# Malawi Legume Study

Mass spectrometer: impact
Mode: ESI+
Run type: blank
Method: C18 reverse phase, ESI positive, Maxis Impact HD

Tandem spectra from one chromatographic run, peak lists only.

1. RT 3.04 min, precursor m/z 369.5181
120.976 33
163.007 49
200.961 33
205.959 37
241.989 44
246.922 56
266.929 40
269.938 80
278.948 52
288.700 55
289.752 43
301.077 48
308.837 33
318.664 35
327.996 100
328.343 32
330.745 49
332.321 44
332.904 41
338.005 57
339.013 96
340.350 40
340.408 56
355.955 32
364.447 40

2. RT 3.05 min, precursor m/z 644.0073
110.074 4
201.113 3
333.984 3
371.026 4
395.837 3
403.150 3
446.971 3
449.972 3
470.472 3
471.100 3
535.952 3
539.545 3
547.198 4
561.945 3
562.011 7
563.006 4
579.766 3
582.040 4
584.941 3
602.025 9
603.021 3
637.168 5
640.799 5
641.009 13
641.509 9
642.011 9
642.439 3
644.011 100

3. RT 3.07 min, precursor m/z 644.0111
240.047 2
250.961 2
293.034 3
310.993 2
351.968 2
366.270 2
392.950 2
397.955 3
444.806 2
464.081 2
479.976 2
502.029 2
502.861 2
518.948 2
528.244 2
562.011 8
582.001 3
598.324 2
601.282 2
602.023 13
603.084 2
622.017 2
627.522 2
640.862 3
641.009 15
641.502 10
642.002 6
644.012 100

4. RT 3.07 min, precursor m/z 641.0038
227.919 9
247.935 13
276.913 11
282.935 9
317.125 13
322.989 12
327.999 10
348.941 13
393.975 15
394.952 13
409.150 12
432.967 12
447.772 10
483.943 10
521.008 13
534.481 11
540.012 25
541.983 13
562.001 16
578.951 12
590.325 12
602.019 100
603.029 13
604.033 17
610.861 10
622.028 10
637.885 10
641.006 81

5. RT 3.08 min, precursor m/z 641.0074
83.024 7
168.844 7
207.984 8
257.007 7
268.977 7
270.925 7
303.009 8
312.013 9
327.342 8
331.218 8
356.951 7
434.974 8
455.978 12
474.536 8
491.766 10
501.376 8
518.022 9
522.967 8
529.527 8
562.016 15
566.863 9
582.021 12
601.940 7
602.015 43
603.980 7
610.729 7
622.026 9
641.002 100

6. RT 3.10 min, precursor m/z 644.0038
130.075 2
149.001 3
206.956 2
249.132 3
311.957 5
335.019 3
337.997 2
435.976 3
455.989 4
491.961 3
496.956 3
517.999 4
519.972 2
521.996 2
529.056 2
546.962 3
582.016 3
583.034 3
595.596 3
597.975 3
602.018 14
622.026 4
637.974 3
640.282 2
640.650 3
641.004 15
642.024 4
644.013 100

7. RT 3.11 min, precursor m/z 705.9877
242.944 7
260.887 8
265.065 7
275.043 8
293.036 10
334.925 8
370.153 8
416.894 7
418.402 8
425.057 8
454.876 9
471.018 7
486.894 10
492.771 10
494.911 6
520.943 7
545.110 7
547.861 9
576.036 7
617.988 10
622.031 21
643.869 7
644.010 100
645.018 13
647.015 9
668.096 9
694.783 7
703.636 10

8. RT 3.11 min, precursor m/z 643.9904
125.996 9
183.954 21
218.106 11
245.998 9
248.980 11
251.966 13
288.063 10
307.013 10
332.938 9
355.665 11
382.952 11
395.738 10
415.981 10
464.688 11
475.025 10
486.224 12
519.009 9
522.007 14
531.161 14
539.479 11
541.996 9
562.035 10
601.958 12
602.022 81
603.024 19
622.046 15
641.009 100
641.505 10

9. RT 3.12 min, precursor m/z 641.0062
197.012 17
207.088 9
243.945 9
246.993 8
269.087 10
269.969 9
280.901 10
293.948 9
299.177 8
334.895 8
370.884 9
378.968 10
389.014 7
393.982 9
521.127 9
522.003 13
539.932 10
558.234 8
563.027 9
580.507 9
602.019 69
603.020 16
607.914 8
611.387 11
618.890 11
620.096 8
637.973 13
641.007 100

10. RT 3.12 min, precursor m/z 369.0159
85.067 48
105.031 34
117.088 46
120.977 38
121.102 40
155.111 35
194.924 58
223.131 36
229.983 43
235.038 44
247.933 84
258.942 34
285.943 34
287.950 51
289.995 49
293.958 39
297.739 49
299.211 43
313.957 51
329.999 49
337.996 32
338.999 32
339.236 100
339.969 39
349.005 58
350.935 48
360.011 88
366.707 36

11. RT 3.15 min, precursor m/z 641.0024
253.870 8
254.930 10
268.917 7
318.000 6
329.957 7
334.049 6
340.987 9
373.977 9
388.950 8
505.038 10
515.900 6
521.044 6
529.178 6
541.998 7
542.840 6
547.713 9
550.518 9
581.977 8
582.021 11
582.448 10
583.024 8
591.036 7
601.928 10
602.028 52
622.017 10
623.027 7
638.956 7
641.003 100

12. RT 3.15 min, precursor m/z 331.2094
149.058 29
153.001 8
194.988 7
222.945 9
232.935 7
257.036 9
257.916 5
267.051 6
289.013 11
290.084 6
296.915 6
301.007 8
301.133 10
302.946 7
303.160 6
329.197 24
331.208 100

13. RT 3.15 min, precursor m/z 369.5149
141.000 21
156.979 20
186.237 26
206.994 26
212.875 21
242.933 24
246.925 24
247.939 48
263.083 23
265.946 39
268.927 28
269.996 20
282.964 30
297.989 31
306.933 21
329.007 25
339.216 26
339.371 28
348.422 45
348.663 26
349.004 100
350.156 28
351.287 23
352.270 24
355.955 43
358.005 42
360.009 43
367.162 22

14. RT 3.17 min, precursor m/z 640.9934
165.943 14
170.968 11
186.960 14
209.979 26
244.925 14
246.919 17
246.963 11
254.916 12
274.933 19
296.933 11
306.957 12
329.205 12
329.975 15
336.954 14
337.212 13
360.867 11
393.978 13
420.931 13
431.440 13
457.979 14
538.008 16
542.013 15
568.936 14
582.010 16
588.618 13
602.022 100
603.024 40
611.463 16

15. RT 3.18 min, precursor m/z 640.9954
143.120 15
192.993 11
206.969 11
302.957 11
313.111 11
327.958 11
338.923 10
410.886 13
414.934 13
449.884 11
466.029 10
508.458 13
517.998 11
522.003 13
533.000 10
539.990 10
542.017 14
551.956 10
562.008 27
582.012 17
595.102 11
597.270 11
601.963 11
602.021 67
622.055 11
623.012 14
637.980 15
641.000 100

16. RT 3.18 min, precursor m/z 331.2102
84.958 8
115.082 14
125.034 6
149.058 33
150.061 14
192.028 6
192.940 9
194.945 9
231.054 7
237.966 7
247.072 5
248.901 7
255.093 6
259.092 6
267.926 7
273.073 6
293.136 7
304.020 7
313.263 7
321.113 5
329.193 29
329.231 5
331.212 100

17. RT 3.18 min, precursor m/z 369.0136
137.107 98
159.004 54
177.024 50
201.048 85
212.912 69
228.976 52
234.933 50
237.034 54
240.997 71
244.954 54
245.931 52
247.938 67
254.941 69
288.944 58
293.683 52
297.937 50
308.737 88
311.021 52
313.051 52
317.013 94
317.997 52
321.053 65
328.967 73
337.191 67
338.006 52
348.724 100
349.091 69
360.011 73

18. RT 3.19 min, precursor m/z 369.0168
154.964 30
188.065 31
189.159 25
197.017 42
210.921 38
229.922 27
247.930 32
260.981 27
285.941 28
285.966 25
288.942 34
298.677 25
306.961 28
317.989 27
319.000 28
322.039 26
328.918 34
330.397 42
338.009 31
339.005 100
344.945 24
347.999 47
348.748 34
349.003 54
355.948 28
357.017 34
359.247 31

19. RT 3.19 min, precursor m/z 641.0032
102.053 9
191.957 8
197.013 7
199.036 7
201.093 8
231.924 7
244.926 7
259.046 8
294.929 8
333.367 10
337.881 9
351.993 10
355.917 9
357.234 8
471.170 8
477.583 10
490.210 10
513.732 8
522.646 7
522.941 8
546.814 9
569.473 9
582.017 13
585.035 8
602.016 42
604.033 10
621.992 7
641.001 100

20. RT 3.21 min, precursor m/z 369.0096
120.977 67
142.978 34
180.020 38
196.023 41
217.987 36
230.970 41
243.943 70
247.934 95
248.924 47
254.929 38
276.899 41
288.990 34
296.932 71
297.991 56
309.947 56
319.723 55
334.217 44
341.231 48
348.407 58
348.730 56
357.035 37
358.006 40
359.007 41
360.011 100
369.006 40

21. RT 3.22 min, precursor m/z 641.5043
244.931 23
248.978 24
252.936 20
264.978 24
309.973 38
331.991 27
344.791 24
355.215 22
374.438 23
392.171 27
419.489 20
427.320 29
430.345 27
446.052 30
446.094 21
477.988 26
483.920 31
508.236 38
517.996 22
542.006 38
575.623 29
580.366 19
582.019 25
601.954 38
602.022 100
603.895 22
604.020 26
637.976 28

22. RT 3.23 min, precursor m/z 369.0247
138.958 27
138.988 42
186.960 28
189.956 31
191.053 26
246.922 35
248.920 25
252.935 38
265.928 25
268.916 27
297.990 42
310.929 28
324.914 30
327.289 25
334.952 27
338.678 42
347.087 34
348.697 38
349.004 68
350.007 31
358.070 26
360.014 100
367.147 27

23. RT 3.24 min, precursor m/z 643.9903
116.070 8
190.985 7
204.857 6
208.125 7
247.932 13
251.996 9
339.869 7
352.981 9
371.966 8
382.951 7
468.837 10
518.007 8
539.510 9
553.855 9
581.207 7
602.018 60
603.051 10
604.801 8
617.149 8
617.964 10
621.954 7
622.014 7
623.997 7
639.980 7
641.006 100
641.147 7
641.296 10
641.504 23

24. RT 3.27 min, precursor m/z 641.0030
186.966 15
207.016 11
212.914 11
221.022 11
236.898 17
269.987 10
274.931 19
296.940 16
361.938 13
369.918 17
382.819 11
393.974 21
444.946 18
446.922 13
447.356 11
455.973 17
464.901 12
477.993 11
535.820 18
538.006 15
562.015 12
599.952 17
602.029 66
603.029 25
608.167 12
619.985 12
622.027 14
640.999 100

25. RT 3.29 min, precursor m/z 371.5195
118.981 52
135.114 68
151.005 49
173.952 76
210.918 49
212.918 48
217.138 46
247.925 60
252.940 48
262.970 48
266.931 59
267.943 60
305.299 48
319.001 78
329.006 59
338.006 60
343.845 46
352.956 48
358.006 100
360.024 48
369.354 52
370.015 52

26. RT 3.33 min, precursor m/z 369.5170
135.083 51
157.002 55
159.038 43
189.017 45
212.928 42
215.924 61
238.934 37
243.940 70
245.938 37
250.921 52
250.978 51
265.944 40
266.914 40
268.041 46
271.919 39
275.997 48
284.999 43
296.007 37
301.024 40
312.094 51
328.003 54
329.216 49
339.996 54
348.709 54
349.002 43
358.017 100
360.112 39
367.014 72

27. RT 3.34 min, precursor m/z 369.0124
132.932 73
156.998 77
191.916 66
225.935 75
230.928 80
247.934 75
252.994 80
263.963 61
265.931 61
271.935 100
273.023 64
297.979 59
302.938 75
308.924 82
309.808 59
338.674 75
347.825 68
348.743 73
349.009 95
350.009 66
358.003 80
360.014 82

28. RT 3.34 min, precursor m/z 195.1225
106.073 30
135.042 100
136.048 63
155.012 27
175.026 47
176.012 30
182.958 34

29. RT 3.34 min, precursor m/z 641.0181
206.896 40
207.927 45
226.938 44
247.934 45
264.125 52
274.184 40
274.927 65
342.005 42
343.216 40
354.944 48
417.959 42
455.983 81
490.435 42
511.142 48
518.003 66
519.993 47
523.123 55
533.785 48
557.759 45
560.027 48
563.706 47
577.969 60
599.095 42
602.019 100
603.014 79
617.960 52
622.027 56
637.981 97

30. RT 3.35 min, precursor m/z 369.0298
116.985 28
117.034 31
117.058 30
188.154 31
192.152 28
206.994 27
207.869 35
212.915 36
228.912 47
245.937 28
246.919 100
247.934 62
254.906 33
298.995 34
308.934 27
338.003 33
339.978 27
348.015 48
348.652 54
351.727 31
355.945 29
358.001 34
359.997 31
